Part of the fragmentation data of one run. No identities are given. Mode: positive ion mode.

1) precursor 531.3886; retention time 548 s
strong (>30%): 531.386
weak (<5%): 132.006 145.096 155.112 159.033 287.345 482.171 490.751 510.256 529.344

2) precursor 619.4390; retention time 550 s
strong (>30%): 619.438
medium (5-30%): 134.997 140.986 179.091 258.986 264.270 287.936 384.139 490.371 616.487

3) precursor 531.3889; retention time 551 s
strong (>30%): 531.387
medium (5-30%): 337.207 429.204 439.247 471.230 529.286
weak (<5%): 340.096 385.223 450.253 511.438

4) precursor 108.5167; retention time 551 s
strong (>30%): 87.003 98.511
medium (5-30%): 77.996 86.498 88.733 96.010 97.514 99.511

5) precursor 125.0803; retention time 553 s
strong (>30%): 84.957 125.076
medium (5-30%): 83.059 84.049 84.939 90.018 101.028 102.029

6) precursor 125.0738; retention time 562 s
strong (>30%): 125.072
medium (5-30%): 84.055 84.961 85.072 90.019 98.985 108.966 115.964 116.971 117.026

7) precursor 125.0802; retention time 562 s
strong (>30%): 115.964 125.081
medium (5-30%): 84.045 111.994 116.973

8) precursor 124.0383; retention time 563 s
strong (>30%): 124.039
weak (<5%): 81.045

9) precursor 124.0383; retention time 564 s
strong (>30%): 124.038
medium (5-30%): 90.021 106.032 115.962

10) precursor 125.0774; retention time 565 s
strong (>30%): 125.079
medium (5-30%): 78.033 80.049 84.958 108.044 112.962 114.968 115.961

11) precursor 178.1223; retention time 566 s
strong (>30%): 178.126
medium (5-30%): 84.958 97.987 116.968 119.047 135.970 150.062 158.959 161.989 165.008

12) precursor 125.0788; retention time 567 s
strong (>30%): 84.961 112.002 116.969 125.082
medium (5-30%): 98.019 123.022

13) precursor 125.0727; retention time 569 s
strong (>30%): 125.069
medium (5-30%): 84.037 84.957 102.034 115.961 116.970

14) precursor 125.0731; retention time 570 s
strong (>30%): 80.046 84.957 102.020 102.968 115.962 116.969 118.967 120.982 122.977

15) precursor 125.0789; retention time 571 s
strong (>30%): 83.058 84.958 114.966 120.924

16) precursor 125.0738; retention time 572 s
strong (>30%): 80.050 84.961 90.017 108.032 115.028

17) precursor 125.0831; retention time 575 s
strong (>30%): 80.047 84.959 103.026 115.024 115.959 116.973

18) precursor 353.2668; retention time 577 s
strong (>30%): 353.266
medium (5-30%): 101.068 114.090 116.998 184.086 225.054 265.154 270.089 311.169 351.217

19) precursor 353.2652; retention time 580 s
strong (>30%): 353.266
medium (5-30%): 113.065 184.075 226.035 230.139 237.860 264.249 264.271 271.163 351.250

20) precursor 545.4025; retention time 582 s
strong (>30%): 545.407
medium (5-30%): 197.077 273.170 280.988 457.281
weak (<5%): 145.089 329.656 353.211 508.003 519.786

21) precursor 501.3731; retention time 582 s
strong (>30%): 501.379
medium (5-30%): 180.121 237.028 271.007
weak (<5%): 147.119 219.174 251.210 321.281 365.229 481.024

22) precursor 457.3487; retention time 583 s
strong (>30%): 457.353
medium (5-30%): 367.197 416.247
weak (<5%): 313.210 321.211 331.213 333.227 415.241 420.188 439.367

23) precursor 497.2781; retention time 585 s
strong (>30%): 497.279
medium (5-30%): 89.059 110.073 115.050 133.088 173.022 189.028 236.169 274.886 379.287

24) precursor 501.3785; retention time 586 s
strong (>30%): 501.379
medium (5-30%): 282.123 453.198 498.290 499.297
weak (<5%): 189.163 199.064 219.136 320.222 439.294

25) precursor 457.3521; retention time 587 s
strong (>30%): 457.351
weak (<5%): 116.063 151.074 152.904 215.133 266.284 335.185 413.232 419.213 421.208

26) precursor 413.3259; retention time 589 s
strong (>30%): 413.323
medium (5-30%): 206.118 259.932 304.082 316.167 339.226 345.991 357.281 364.877 411.670

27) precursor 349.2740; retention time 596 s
strong (>30%): 349.272
medium (5-30%): 131.001 133.969 149.102 184.070 218.155 231.036 242.110 252.940 346.326

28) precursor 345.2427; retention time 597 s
strong (>30%): 345.242
medium (5-30%): 123.118 184.070 198.884 210.056 211.072 245.182 280.972 286.944 332.206

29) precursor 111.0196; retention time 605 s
strong (>30%): 79.018 88.002 96.009 96.929 97.009 98.004 100.011 100.039 109.019 111.021

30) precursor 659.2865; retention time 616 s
strong (>30%): 659.288
medium (5-30%): 321.956 445.358 505.792 520.766 603.902 639.328 656.468
weak (<5%): 520.271 533.802

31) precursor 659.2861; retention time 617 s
strong (>30%): 659.290
medium (5-30%): 184.074 339.264 358.195 639.334
weak (<5%): 110.068 531.431 604.397 656.541 657.467

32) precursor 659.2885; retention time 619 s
strong (>30%): 659.288
medium (5-30%): 184.073 209.121 292.197 615.725 656.445 657.475 657.532
weak (<5%): 533.748 657.378

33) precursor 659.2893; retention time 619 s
strong (>30%): 659.289
medium (5-30%): 657.469
weak (<5%): 123.116 147.118 155.069 250.128 254.058 414.244 491.345 611.056

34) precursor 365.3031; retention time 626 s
strong (>30%): 363.289 365.307
medium (5-30%): 171.119 245.022 313.159 327.065 331.805 347.227 358.843 363.184

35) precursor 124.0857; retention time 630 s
strong (>30%): 124.085
weak (<5%): 79.016 84.043 107.056

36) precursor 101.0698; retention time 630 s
strong (>30%): 101.069
medium (5-30%): 88.998 97.029 98.007

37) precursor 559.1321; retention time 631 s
strong (>30%): 373.101 557.386 559.131
medium (5-30%): 223.064 225.040 227.043 371.056 372.107 374.097 375.100

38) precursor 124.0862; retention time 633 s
strong (>30%): 124.086
weak (<5%): 102.958

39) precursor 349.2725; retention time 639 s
strong (>30%): 349.274
medium (5-30%): 176.020 184.070 264.272 343.289 347.245
weak (<5%): 133.086 207.167 242.848 273.986

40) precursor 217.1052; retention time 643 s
strong (>30%): 217.105
medium (5-30%): 133.931 135.096 135.112 150.055 166.982 169.921 175.042 177.081 192.911

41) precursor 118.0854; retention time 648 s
strong (>30%): 118.084
medium (5-30%): 94.940 97.014
weak (<5%): 76.930 100.066

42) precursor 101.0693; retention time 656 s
strong (>30%): 101.070
medium (5-30%): 79.995 88.999 97.030

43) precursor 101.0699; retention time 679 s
strong (>30%): 101.069
medium (5-30%): 76.932 89.002 97.993 98.009

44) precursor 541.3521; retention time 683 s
strong (>30%): 541.352
medium (5-30%): 138.067 219.171 300.296 318.212 485.282 527.399 538.385 539.215 539.310

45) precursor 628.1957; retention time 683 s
strong (>30%): 223.063 355.070 371.101 373.096
medium (5-30%): 225.044 297.081 299.061 356.068 372.100 445.118

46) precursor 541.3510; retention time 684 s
strong (>30%): 541.351
medium (5-30%): 168.066 254.284 282.277 300.287 538.311 538.371
weak (<5%): 252.273 409.340 539.325

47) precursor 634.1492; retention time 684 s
strong (>30%): 634.152
medium (5-30%): 106.063 225.045 281.050 357.063 358.073 359.064 372.104 374.095 375.093

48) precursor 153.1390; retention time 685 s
strong (>30%): 153.141
medium (5-30%): 98.061 126.063 128.918

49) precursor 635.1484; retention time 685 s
strong (>30%): 633.151 635.148
weak (<5%): 184.071 226.057 335.146 358.069 373.102 374.098 523.256 633.256

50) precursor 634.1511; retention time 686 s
strong (>30%): 634.151
medium (5-30%): 225.047 226.043 227.042 287.010 301.057 335.153 356.071 357.073 374.096

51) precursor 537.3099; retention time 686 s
strong (>30%): 282.283 537.306
medium (5-30%): 113.059 138.030 163.079 236.210 264.269 356.076 398.151 526.433

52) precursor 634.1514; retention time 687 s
strong (>30%): 634.152
medium (5-30%): 223.065 355.062 357.072 373.102 374.093 375.090 631.374 631.462 631.620

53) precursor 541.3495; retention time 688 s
strong (>30%): 541.351
medium (5-30%): 186.076 234.092 264.273 283.287 300.292 538.316 539.280 539.381 539.567

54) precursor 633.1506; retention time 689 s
strong (>30%): 633.149
medium (5-30%): 223.071 355.063 357.074 371.089 372.100 373.109 447.117 631.381 631.415

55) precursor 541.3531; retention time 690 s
strong (>30%): 541.354
medium (5-30%): 234.088
weak (<5%): 235.096 329.247 506.591 521.201 538.354 539.294 539.342 539.368

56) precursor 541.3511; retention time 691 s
strong (>30%): 541.352
medium (5-30%): 234.087 539.320 539.376
weak (<5%): 117.085 233.086 235.097 270.286 282.282 538.325

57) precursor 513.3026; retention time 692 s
strong (>30%): 513.298
medium (5-30%): 89.052 167.036 204.032 213.939 219.104 418.023 459.247 493.531 511.332

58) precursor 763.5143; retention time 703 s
strong (>30%): 101.069 184.073
medium (5-30%): 464.296 465.280 760.581 761.565 763.524
weak (<5%): 102.072 195.008 217.151

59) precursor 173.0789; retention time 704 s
strong (>30%): 173.078
medium (5-30%): 81.070 87.044 100.111 114.979 129.040 130.060 133.930 151.942 154.970

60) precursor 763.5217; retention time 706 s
strong (>30%): 101.070 184.073
medium (5-30%): 102.072 135.117 265.275 760.533 760.578 761.541 763.532
weak (<5%): 464.293

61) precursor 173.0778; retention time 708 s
strong (>30%): 173.080
medium (5-30%): 131.062 133.929 154.964
weak (<5%): 151.933

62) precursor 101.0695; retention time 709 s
strong (>30%): 101.069
medium (5-30%): 88.998 98.006 98.996

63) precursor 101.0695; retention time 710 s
strong (>30%): 101.070
medium (5-30%): 98.004
weak (<5%): 99.005

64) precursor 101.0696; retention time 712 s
strong (>30%): 101.070
medium (5-30%): 88.023 89.002
weak (<5%): 98.006

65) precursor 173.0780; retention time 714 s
strong (>30%): 173.077
medium (5-30%): 130.066 133.934 149.049

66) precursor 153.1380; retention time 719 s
strong (>30%): 153.138
medium (5-30%): 152.090 152.120 152.142 153.063 153.111

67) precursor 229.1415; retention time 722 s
strong (>30%): 229.140
medium (5-30%): 90.973 122.954 135.114 145.948 158.098 163.964 169.103 184.890
weak (<5%): 212.172

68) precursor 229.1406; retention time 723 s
strong (>30%): 229.142
medium (5-30%): 82.945 184.890 186.947 186.983 187.096 189.114
weak (<5%): 80.947 141.985 225.160

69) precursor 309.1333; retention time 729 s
strong (>30%): 309.136
medium (5-30%): 174.011 184.895 228.144 235.061 261.026 261.219 271.288 278.883 307.238

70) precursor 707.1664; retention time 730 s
strong (>30%): 707.165
medium (5-30%): 184.073 297.084 301.059 356.074 372.093 373.098 447.113 663.452 705.488

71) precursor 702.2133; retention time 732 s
strong (>30%): 184.074 223.063 285.011 299.064 355.072 371.106 372.102 429.091 445.116
medium (5-30%): 699.508

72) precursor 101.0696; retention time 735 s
strong (>30%): 101.070
medium (5-30%): 88.999 98.007
weak (<5%): 79.990

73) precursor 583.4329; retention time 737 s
strong (>30%): 583.432
medium (5-30%): 139.121 162.149 177.092 210.136 581.436
weak (<5%): 95.085 223.048 227.148 345.231

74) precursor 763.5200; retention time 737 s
strong (>30%): 101.070 184.073
medium (5-30%): 102.074 185.077 759.577 760.572 763.516
weak (<5%): 250.109 625.408 727.472

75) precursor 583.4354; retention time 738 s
strong (>30%): 581.426 583.434
medium (5-30%): 263.212 308.235 526.392 544.776 562.499 566.402 580.567 581.363

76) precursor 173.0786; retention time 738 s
strong (>30%): 173.080
medium (5-30%): 111.985 130.058 131.058 132.068 134.069 151.938

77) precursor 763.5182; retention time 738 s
strong (>30%): 101.069 184.074
medium (5-30%): 102.126 166.064 185.078 759.578 760.513 760.586 763.516
weak (<5%): 102.073

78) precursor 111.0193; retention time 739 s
strong (>30%): 88.003 89.000 97.010 98.008 100.010 106.014 109.015
medium (5-30%): 78.998 79.107 93.042

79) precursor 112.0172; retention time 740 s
strong (>30%): 88.002 89.000 97.008
medium (5-30%): 84.995 98.007 100.012 105.989 106.017 107.012 109.020

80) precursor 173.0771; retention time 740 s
strong (>30%): 173.079
medium (5-30%): 112.085 130.055 131.052

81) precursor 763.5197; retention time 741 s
strong (>30%): 101.069 184.074
medium (5-30%): 102.072 185.080 759.574 760.577 761.560 763.523
weak (<5%): 97.072 761.593

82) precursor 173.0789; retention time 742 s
strong (>30%): 173.077
medium (5-30%): 130.057 151.929
weak (<5%): 159.077

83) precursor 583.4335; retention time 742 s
strong (>30%): 583.436
medium (5-30%): 109.098 157.109 173.085 264.271 286.011 289.259 564.534 581.418 581.454

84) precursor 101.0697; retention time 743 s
strong (>30%): 101.070
weak (<5%): 88.999 97.991

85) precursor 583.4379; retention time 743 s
strong (>30%): 583.433
medium (5-30%): 299.234 379.420 546.523 564.546 565.486 581.375 581.425
weak (<5%): 217.161 314.306

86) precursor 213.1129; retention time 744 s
strong (>30%): 130.087 213.112
medium (5-30%): 111.036 189.960 197.111

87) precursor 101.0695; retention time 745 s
strong (>30%): 101.070
weak (<5%): 89.002

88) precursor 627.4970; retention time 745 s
strong (>30%): 625.481 625.551 627.488
medium (5-30%): 115.087 116.068 365.315 383.327 607.466 624.466 625.418

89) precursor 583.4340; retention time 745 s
strong (>30%): 583.430
medium (5-30%): 235.135 319.254 392.303 419.398 527.263 546.467 581.370 581.410 581.445

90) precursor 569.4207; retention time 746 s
strong (>30%): 569.420
medium (5-30%): 137.095 175.113 177.112 262.150 264.270 311.317 375.331 548.531 567.419

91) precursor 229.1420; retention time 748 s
strong (>30%): 229.141
medium (5-30%): 119.980 144.116 145.950 148.083 162.998 163.963 182.983 186.974 211.129

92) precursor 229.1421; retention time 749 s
strong (>30%): 229.139
medium (5-30%): 119.977 148.087 149.090 163.962 170.037 172.095 189.112 204.080 211.198

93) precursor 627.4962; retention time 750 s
strong (>30%): 625.481 625.553 627.495
medium (5-30%): 115.091 624.471
weak (<5%): 317.207 355.070 366.323 609.484 625.923

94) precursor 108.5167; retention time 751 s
strong (>30%): 108.075 108.519

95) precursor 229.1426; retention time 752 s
strong (>30%): 90.970 145.957 147.092 167.065 172.976 173.069 184.893 189.115 190.089 211.171

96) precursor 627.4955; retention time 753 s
strong (>30%): 625.479 627.496
medium (5-30%): 625.373 625.433 625.557 625.928
weak (<5%): 115.086 346.249 607.471 610.486

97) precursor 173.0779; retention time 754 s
strong (>30%): 173.076
medium (5-30%): 130.060 132.105 133.929 151.941 156.988

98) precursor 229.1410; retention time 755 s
strong (>30%): 229.140
medium (5-30%): 145.954 168.986 184.890 186.972
weak (<5%): 148.084 149.072 164.111 189.985

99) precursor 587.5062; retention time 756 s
strong (>30%): 584.466 585.480 587.510
medium (5-30%): 221.152 273.248 473.445 541.483 584.367 584.566 585.533

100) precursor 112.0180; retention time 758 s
strong (>30%): 78.998 88.004 97.009 98.007 100.015 106.013 109.015 110.015
medium (5-30%): 98.998 102.949

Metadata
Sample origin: Mus musculus
Mass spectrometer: maXis
Preparation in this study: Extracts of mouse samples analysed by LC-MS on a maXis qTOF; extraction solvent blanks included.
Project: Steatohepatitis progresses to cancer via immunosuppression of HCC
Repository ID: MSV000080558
